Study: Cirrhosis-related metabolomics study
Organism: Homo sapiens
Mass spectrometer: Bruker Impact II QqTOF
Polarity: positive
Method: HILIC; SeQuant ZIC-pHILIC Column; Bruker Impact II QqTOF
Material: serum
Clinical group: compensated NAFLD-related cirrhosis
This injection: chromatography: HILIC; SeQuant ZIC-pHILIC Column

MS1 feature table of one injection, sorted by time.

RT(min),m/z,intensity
7.20,473.177,2.1e3
7.20,78.067,5.1e2
7.24,188.071,2.2e3
7.24,169.097,8.0e2
7.27,186.088,1.4e3
7.27,76.039,1.3e3
7.27,137.027,7.0e2
7.27,281.112,6.4e2
7.32,395.134,1.7e3
7.32,296.115,4.5e2
7.33,153.041,2.1e3
7.33,188.129,1.4e3
7.33,396.138,8.1e2
7.33,378.237,6.8e2
7.34,154.018,1.4e3
7.34,166.073,8.3e2
7.34,338.341,5.2e2
7.37,146.118,6.9e2
7.42,118.050,1.4e3
7.42,182.068,8.8e2
7.43,378.241,5.0e2
7.48,380.256,1.6e3
7.48,573.208,8.3e2
7.48,756.561,4.7e2
7.48,435.126,4.4e2
7.52,147.065,8.7e2
7.52,617.237,8.5e2
7.52,777.690,6.7e2
7.57,812.609,6.3e2
7.62,681.225,1.4e3
7.62,810.608,8.4e2
7.62,121.040,7.3e2
7.62,788.606,5.9e2
7.67,148.043,2.2e3
7.67,633.304,1.1e3
7.67,152.033,8.2e2
7.67,291.069,7.9e2
7.67,730.597,7.0e2
7.67,259.093,6.8e2
7.67,756.552,6.3e2
